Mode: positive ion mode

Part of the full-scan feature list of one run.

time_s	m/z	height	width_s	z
732	454.308	9.7e1	4	-
732	141.967	6.0e1	8	-
735	454.315	9.0e1	4	-
738	141.969	6.8e1	9	-
743	141.966	5.9e1	10	-
746	522.368	1.5e2	33	1
748	141.970	7.4e1	6	-
751	141.966	6.3e1	5	-
764	429.332	6.7e1	9	-
776	141.970	5.9e1	9	-
784	337.286	1.2e2	26	-
785	141.966	5.9e1	3	-
787	139.995	6.3e1	57	-
794	337.285	1.0e2	10	-
795	539.206	5.9e1	3	-
799	311.267	4.9e2	30	1
799	465.273	1.9e2	30	-
800	483.282	9.7e1	4	-
800	539.199	9.2e1	11	-
801	447.263	1.5e2	30	-
802	483.290	9.3e1	9	-
803	505.267	8.1e1	19	-
804	483.287	8.3e1	14	-
804	270.104	6.0e1	4	-
805	312.275	1.1e2	5	-
805	539.204	8.5e1	26	-
808	139.994	5.9e1	11	-
815	139.993	6.9e1	7	-
816	312.272	9.0e1	11	-
818	505.266	6.7e1	7	-
819	483.284	7.0e1	6	-
822	139.995	6.8e1	17	-
827	184.991	6.7e1	9	-
837	184.992	5.9e1	13	-
838	139.994	7.1e1	15	-
842	184.995	7.0e1	4	-
847	279.239	8.5e1	10	1
848	279.244	8.2e1	6	-
849	505.263	7.4e1	8	-
849	143.966	7.1e1	17	-
849	539.202	1.1e2	6	-
850	466.275	1.2e2	21	-
851	270.105	8.5e1	20	-
852	447.262	3.5e2	43	-
854	539.204	1.0e2	28	-
855	465.272	3.8e2	43	-
855	505.266	8.6e1	44	-
855	141.981	6.3e1	5	-
855	311.268	1.1e2	18	-
860	448.264	8.1e1	4	-
865	541.210	7.9e1	2	-
865	448.270	7.4e1	4	-
867	313.284	2.0e2	53	-
867	467.286	6.3e1	17	1
868	311.268	8.5e1	2	-
868	270.102	6.7e1	6	-
868	448.264	7.0e1	11	-
870	270.108	6.1e1	3	-
873	467.291	5.8e1	7	-
874	311.268	9.6e1	18	-
877	541.208	8.2e1	18	-
879	466.275	7.6e1	16	-
879	466.282	8.6e1	5	-
880	637.318	1.7e2	6	-
880	637.323	1.8e2	6	-
884	448.263	6.1e1	4	-
885	539.205	7.4e1	7	-
890	282.288	1.2e2	6	-
897	184.993	9.0e1	24	-
897	507.276	6.5e1	3	-
901	507.283	6.9e1	4	-
905	143.967	1.1e2	50	-
906	111.525	1.3e2	45	-
907	139.994	1.8e2	33	-
908	112.020	4.2e2	51	-
908	141.987	9.2e1	18	-
909	182.970	8.0e1	11	-
910	112.522	7.9e1	40	-
910	507.277	7.9e1	12	-
910	100.512	2.1e2	45	-
911	111.020	7.5e2	57	-
911	113.020	7.3e1	45	-
912	243.895	9.6e1	44	-
913	141.000	7.0e1	25	-
913	184.992	1.0e2	23	-
916	100.016	6.4e1	36	-
917	507.276	6.5e1	5	-
918	593.286	6.4e1	4	-
919	182.972	9.1e1	6	-
920	144.989	6.0e1	33	-
921	223.997	6.2e1	46	-
922	141.986	7.9e1	11	-
923	141.001	6.2e1	8	-
923	184.994	9.2e1	16	-
927	139.994	1.4e2	28	-
929	184.990	7.2e1	5	-
931	141.990	6.3e1	6	-
932	550.547	6.0e1	29	-
932	182.968	6.8e1	13	-
934	182.972	6.4e1	4	-
